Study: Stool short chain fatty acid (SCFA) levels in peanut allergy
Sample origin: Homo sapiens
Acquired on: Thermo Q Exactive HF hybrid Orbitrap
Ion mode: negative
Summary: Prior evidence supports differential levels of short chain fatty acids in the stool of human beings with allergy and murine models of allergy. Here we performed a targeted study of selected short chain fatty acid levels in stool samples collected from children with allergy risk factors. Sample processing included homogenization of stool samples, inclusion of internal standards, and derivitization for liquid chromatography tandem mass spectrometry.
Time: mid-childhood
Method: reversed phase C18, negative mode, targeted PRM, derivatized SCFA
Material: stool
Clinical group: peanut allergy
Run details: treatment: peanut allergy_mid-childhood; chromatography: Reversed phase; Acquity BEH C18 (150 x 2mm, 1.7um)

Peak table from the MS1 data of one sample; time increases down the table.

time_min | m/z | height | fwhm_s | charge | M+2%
6.89 | 166.942 | 1.5e4 | 3 | - | -
6.89 | 180.929 | 1.2e4 | 6 | - | -
6.89 | 494.001 | 2.5e4 | 4 | - | -
6.89 | 480.127 | 2.4e4 | 3 | - | -
6.89 | 187.933 | 2.1e4 | 13 | - | -
6.89 | 246.965 | 2.1e4 | 159 | - | -
6.89 | 305.000 | 2.1e4 | 5 | - | -
6.89 | 349.079 | 2.0e4 | 5 | - | -
6.89 | 210.937 | 1.8e4 | 7 | - | -
6.89 | 383.017 | 1.8e4 | 3 | - | -
6.89 | 327.127 | 1.7e4 | 19 | - | -
6.89 | 197.108 | 1.6e4 | 3 | - | -
6.89 | 447.154 | 1.4e4 | 2 | - | -
6.89 | 397.130 | 1.4e4 | 5 | - | -
6.89 | 178.814 | 1.4e4 | 12 | - | -
6.90 | 331.040 | 2.5e4 | 3 | - | -
6.90 | 349.994 | 2.4e4 | 4 | - | -
6.90 | 211.091 | 2.3e4 | 4 | - | -
6.90 | 174.913 | 2.2e4 | 5 | - | -
6.90 | 277.096 | 2.0e4 | 6 | - | -
6.90 | 313.990 | 1.7e4 | 7 | - | -
6.90 | 356.924 | 1.6e4 | 5 | - | -
6.90 | 272.898 | 1.5e4 | 10 | - | -
6.90 | 309.041 | 2.4e4 | 4 | - | -
6.90 | 313.029 | 1.8e4 | 4 | - | -
6.90 | 169.091 | 1.8e4 | 4 | - | -
6.90 | 250.887 | 1.7e4 | 5 | - | -
6.90 | 251.006 | 1.7e4 | 3 | - | -
6.90 | 345.182 | 1.6e4 | 3 | - | -
6.90 | 320.890 | 1.5e4 | 4 | - | -
6.90 | 416.132 | 1.5e4 | 2 | - | -
6.90 | 258.103 | 1.4e4 | 3 | - | -
6.90 | 190.887 | 1.1e4 | 3 | - | -
6.91 | 293.030 | 2.2e4 | 5 | - | -
6.91 | 208.934 | 1.9e4 | 73 | - | -
6.91 | 150.946 | 1.7e4 | 14 | - | -
6.91 | 224.511 | 1.6e4 | 3 | - | -
6.91 | 462.185 | 1.4e4 | 3 | - | -
6.91 | 160.914 | 1.9e4 | 2 | - | -
6.91 | 278.103 | 1.8e4 | 6 | - | -
